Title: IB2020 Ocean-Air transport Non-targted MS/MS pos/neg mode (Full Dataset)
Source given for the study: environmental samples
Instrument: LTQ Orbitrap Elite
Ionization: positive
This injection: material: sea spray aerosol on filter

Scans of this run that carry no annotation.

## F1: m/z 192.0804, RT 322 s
10-100%:
169.064,192.081
0-10%:
146.104,152.061,160.075,164.078,164.115,174.099

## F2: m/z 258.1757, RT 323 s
10-100%:
152.059,167.085,168.088,169.091,172.075,214.040,230.083,238.040,240.104,242.036

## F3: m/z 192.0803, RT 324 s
10-100%:
169.064,192.078
0-10%:
164.079,167.080,174.099

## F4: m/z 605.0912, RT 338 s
10-100%:
153.018,259.060,273.039,303.049,315.049
0-10%:
152.024,161.023,184.074,192.175,205.193,226.827,285.040,287.055,290.019,296.967,302.044,509.746,522.454

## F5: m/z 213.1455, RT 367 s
10-100%:
213.145
0-10%:
157.102,167.085,171.080,171.117,185.096,185.131,195.081,195.101,195.117,195.136

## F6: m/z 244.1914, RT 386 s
10-100%:
141.836,181.222,181.803,186.091,195.210,202.130,216.106,216.136,219.021,220.031,226.087,226.216,226.252,229.081

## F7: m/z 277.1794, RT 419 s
10-100%:
231.174,259.169,277.177
0-10%:
109.064,123.080,133.100,135.116,151.074,158.003,193.121,213.163,217.123,217.158,219.136,235.132,235.167,241.159,259.132

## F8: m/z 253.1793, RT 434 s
10-100%:
95.049,193.158,235.168,253.177
0-10%:
81.069,93.069,95.085,97.064,107.085,109.064,133.100,147.116,159.117,175.147,189.163,207.174,225.091,235.135

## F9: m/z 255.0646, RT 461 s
10-100%:
255.064
0-10%:
135.116,145.101,185.095,195.117,199.111,209.132,209.209,211.111,213.090,213.127,213.164,227.070,227.105,227.142,237.090,237.128

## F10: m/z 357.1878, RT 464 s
10-100%:
173.096,227.142,237.127,239.142,240.232,269.117,279.139,279.174,293.189,297.185,321.184,339.195
0-10%:
217.085,225.127,243.100,243.137,251.143,271.133

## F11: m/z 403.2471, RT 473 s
10-100%:
123.117,147.080,149.096,161.132,163.111,175.111,189.127,229.159,267.210,285.220,341.207,403.250
0-10%:
147.116,201.126,203.143,243.210,257.226,385.196

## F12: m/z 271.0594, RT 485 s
10-100%:
271.059
0-10%:
197.132,211.148,215.107,225.127,225.162,229.122,243.101,243.137,243.172,253.120,253.157

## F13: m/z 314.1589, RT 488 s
10-100%:
53.966,58.923,79.085,99.966,103.016,110.143,133.101,165.091,173.020,180.114,185.114,212.122,219.138,244.104,254.161,282.048,296.167

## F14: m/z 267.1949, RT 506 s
10-100%:
81.069,95.085,109.101,121.101,123.080,133.101,137.096,151.112,203.179,221.189,225.127,239.142,249.184,267.191
0-10%:
111.080,207.138,231.173,249.127

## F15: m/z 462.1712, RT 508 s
10-100%:
240.149,292.158
0-10%:
54.905,77.040,95.085,122.842,140.071,141.915,152.023,209.077,239.056,291.152,319.357,355.187,377.079,378.089

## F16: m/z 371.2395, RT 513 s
10-100%:
185.114,268.263,339.213
0-10%:
81.070,95.085,107.085,109.101,123.116,125.096,126.127,149.132,209.114,233.116,279.195,335.217,353.171,353.210,353.246

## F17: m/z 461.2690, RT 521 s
10-100%:
376.168,377.175,378.178,461.269
0-10%:
285.125

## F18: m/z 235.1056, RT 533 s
10-100%:
111.053,151.039,235.106
0-10%:
152.042

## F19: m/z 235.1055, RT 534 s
10-100%:
111.053,151.039,235.106
0-10%:
152.042

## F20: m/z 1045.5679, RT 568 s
10-100%:
771.423,995.505,1013.541
0-10%:
196.025,208.905,245.828,319.360,333.927,345.979,353.135,374.103,383.838,426.942,439.810,471.993,642.583,683.136,1013.814

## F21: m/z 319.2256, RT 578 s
10-100%:
273.220,301.215,319.224
0-10%:
95.085,109.101,119.085,121.101,123.117,133.101,147.117,149.132,163.147,177.163,187.148,255.210,259.204,263.006,301.250

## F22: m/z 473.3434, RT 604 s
10-100%:
473.286,473.343

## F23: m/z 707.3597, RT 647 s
10-100%:
225.073,707.352
0-10%:
68.034,69.045,72.085,80.073,97.101,105.045,109.101,219.135,221.155,225.899,305.176,451.191,464.542,489.459,505.345,578.284

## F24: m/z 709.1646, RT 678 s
10-100%:
709.164
0-10%:
65.954,66.082,75.098,79.874,129.111,192.141,245.236,263.282,290.246,381.781,408.835,409.480,445.336,451.389,470.278,695.784

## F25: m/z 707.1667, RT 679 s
10-100%:
707.166
0-10%:
89.053,110.022,112.122,124.058,189.211,195.791,213.130,293.163,367.281,423.198,508.702,519.361,522.509,533.378,650.356,685.662

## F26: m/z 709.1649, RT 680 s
10-100%:
709.166
0-10%:
64.016,105.958,107.064,152.025,158.131,165.950,179.906,184.793,248.151,347.704,351.142,367.279,368.286,470.768,552.328,569.938,610.787

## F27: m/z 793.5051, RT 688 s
10-100%:
481.275,535.317,793.498
0-10%:
65.020,69.929,85.866,95.120,132.851,141.181,145.865,153.144,179.163,313.233,646.765,647.238,662.935,671.111,681.367

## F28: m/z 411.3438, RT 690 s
10-100%:
411.347
0-10%:
55.910,67.054,142.939,225.006,274.214,406.877

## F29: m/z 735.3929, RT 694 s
10-100%:
283.262,735.391
0-10%:
57.940,88.935,99.871,124.954,187.778,242.162,281.819,311.294,314.274,336.184,346.343,410.340,547.466,615.434,616.440,623.136

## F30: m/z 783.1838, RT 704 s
10-100%:
783.183
0-10%:
555.218,556.213,768.147,781.172

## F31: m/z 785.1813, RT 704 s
10-100%:
785.182
0-10%:
59.072,67.061,79.055,85.116,87.101,99.139,112.982,164.163,182.877,392.738,444.788,663.284,679.198,719.150

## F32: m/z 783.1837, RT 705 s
10-100%:
555.219,783.183
0-10%:
81.050,91.908,99.035,104.935,270.986,374.091,398.373,410.268,555.139,556.223,574.155,634.079,657.491,704.446,751.717,765.846

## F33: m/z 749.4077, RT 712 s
10-100%:
749.403
0-10%:
68.008,69.045,93.978,146.999,152.020,207.151,219.948,256.249,271.884,335.220,666.299

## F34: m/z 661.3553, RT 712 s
10-100%:
108.063,117.868,124.037,149.989,195.098,197.832,202.017,209.076,239.925,307.187,377.191,405.224,407.391,419.272,481.383,489.354,503.365,541.402

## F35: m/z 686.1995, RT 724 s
10-100%:
91.057,167.055,225.042,227.039,239.094,240.095,241.092,285.008,299.060,301.058,355.068,356.070,357.066,359.027,360.028,361.025,420.993,431.086

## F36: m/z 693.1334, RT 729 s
10-100%:
309.276,693.133
0-10%:
55.017,60.969,66.972,95.048,109.967,181.057,530.401,660.853,686.755

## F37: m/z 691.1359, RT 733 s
10-100%:
518.387,691.135
0-10%:
60.962,109.005,125.932,137.867,225.973,253.271,282.997,283.262,291.251,308.102,517.654,532.723,538.528,570.177,602.433,653.419

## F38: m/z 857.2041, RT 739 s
10-100%:
857.202
0-10%:
842.159,855.203

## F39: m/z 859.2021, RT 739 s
10-100%:
859.201
0-10%:
84.965,95.023,130.172,249.135,283.115,315.665,354.210,364.835,506.436,558.988,634.929,644.415,750.340,778.909

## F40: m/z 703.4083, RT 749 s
10-100%:
483.226,645.365,671.381,685.401
0-10%:
89.059,228.147,277.059,293.091,321.239,393.480,419.237,439.202,447.304,481.245,497.284,531.396,617.406,631.309

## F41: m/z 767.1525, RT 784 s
10-100%:
767.154
0-10%:
56.897,65.026,205.247,247.739,276.088,352.381,352.966,454.823,644.544,681.063,708.173

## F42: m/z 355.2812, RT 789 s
10-100%:
91.057,268.977,285.009,303.020,355.281
0-10%:
73.046,93.036,109.068,114.073,285.032,286.988,304.999,339.041,345.065

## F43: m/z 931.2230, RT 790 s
10-100%:
931.222
0-10%:
56.982,70.976,94.081,102.872,109.878,112.922,168.058,170.853,202.948,283.262,311.294,390.139,587.309,800.091,915.192,929.227

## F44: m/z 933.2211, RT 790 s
10-100%:
933.219
0-10%:
56.006,57.084,61.936,113.071,117.151,173.874,334.806,512.054,551.207,647.560

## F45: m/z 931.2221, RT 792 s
10-100%:
931.221
0-10%:
73.920,124.861,163.104,164.097,283.263,311.848,391.049,454.978,468.209,593.682,721.887,734.037,748.870,873.003,915.193,916.185,929.224

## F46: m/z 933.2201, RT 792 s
10-100%:
933.218
0-10%:
50.963,80.084,97.083,182.841,188.237,207.185,315.273,334.335,438.386,471.676,525.081,549.738,606.134,627.791,758.053,820.818,858.629

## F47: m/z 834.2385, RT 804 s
10-100%:
91.057,149.045,167.055,225.042,239.094,240.094,241.092,285.008,299.061,300.062,301.059,303.021,355.069,356.070,357.068,359.026,360.027,361.024

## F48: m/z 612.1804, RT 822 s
10-100%:
91.057,167.055,239.094,240.095,241.091,285.008,287.010,299.061,300.061,301.058,303.019,355.069,356.069,357.067,373.078,375.077,420.992
0-10%:
286.009

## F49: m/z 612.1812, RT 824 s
10-100%:
91.057,149.044,167.055,239.094,240.095,241.091,285.009,287.010,299.061,300.062,301.059,303.019,355.069,356.070,357.067,373.079,375.077,420.992

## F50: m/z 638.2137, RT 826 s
10-100%:
283.262,311.294
0-10%:
55.069,79.961,120.088,129.893,142.027,142.830,242.940,250.946,269.937,279.184,297.280,304.294,452.031,597.065

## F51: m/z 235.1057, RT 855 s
10-100%:
111.053,151.039,235.106
0-10%:
58.923,99.043,113.963,131.974,175.075,177.091,179.106,189.128,189.164,211.928,217.085,217.122,217.158,226.894,229.928

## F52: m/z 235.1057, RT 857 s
10-100%:
111.053,151.039,235.106
0-10%:
113.963,131.975,177.090,179.106,189.128,193.122,207.100,211.928,217.085,217.123,217.158,224.898,224.929,226.894,229.926

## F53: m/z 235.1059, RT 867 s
10-100%:
111.053,151.039,235.106
0-10%:
109.064,131.975,161.133,175.076,175.112,175.149,179.107,189.127,189.165,193.123,207.053,211.928,217.085,217.123,217.159

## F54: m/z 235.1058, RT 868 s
10-100%:
111.053,151.039,235.106
0-10%:
109.065,113.964,131.975,152.024,161.095,175.112,175.148,177.129,179.107,193.122,207.055,211.929,217.087,217.123,217.159

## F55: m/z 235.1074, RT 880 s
10-100%:
111.053,151.039,235.106
0-10%:
131.974,147.116,152.024,175.112,179.085,179.107,189.164,193.123,207.052,207.102,211.928,217.086,217.123,217.158,229.928

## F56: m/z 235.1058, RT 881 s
10-100%:
111.053,151.039,235.106
0-10%:
77.001,113.964,131.975,133.102,145.855,147.117,175.076,175.112,175.149,179.107,189.090,207.055,217.087,217.123,217.158

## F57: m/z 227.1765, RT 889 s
10-100%:
100.112,209.165,227.175
0-10%:
90.976,93.962,101.992,117.138,121.065,134.996,177.788,181.086,199.020,199.112,206.906,207.964,209.116,216.891,221.904

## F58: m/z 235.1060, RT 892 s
10-100%:
111.053,151.039,235.106
0-10%:
131.973,152.025,159.116,161.096,175.110,175.147,177.127,179.105,189.090,189.125,193.121,207.053,211.926,217.120,217.157

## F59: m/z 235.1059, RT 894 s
10-100%:
111.053,151.039,235.106
0-10%:
50.018,123.079,131.974,149.132,175.074,175.148,179.106,189.090,189.126,189.162,193.121,207.052,217.085,217.122,217.157

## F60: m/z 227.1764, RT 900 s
10-100%:
100.112,209.164,227.175
0-10%:
81.037,109.100,110.129,117.138,136.904,209.115,216.891,216.915,221.904

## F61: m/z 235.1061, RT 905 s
10-100%:
111.053,151.038,235.106
0-10%:
91.018,133.002,133.101,175.039,175.075,175.110,175.147,179.107,189.091,189.127,189.163,193.122,217.085,217.122,217.159

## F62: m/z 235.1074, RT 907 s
10-100%:
111.053,151.039,235.106
0-10%:
86.062,107.085,119.085,133.101,141.949,173.031,175.112,175.148,179.106,189.090,189.127,189.162,207.101,217.122,217.158

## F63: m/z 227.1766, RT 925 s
10-100%:
100.112,209.164,227.175
0-10%:
58.890,81.952,96.877,97.966,171.080,195.797,199.075,218.800,222.239

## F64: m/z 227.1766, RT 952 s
10-100%:
100.112,209.165,227.175
0-10%:
61.935,101.899,112.967,128.032,138.142,146.928,175.891,199.076
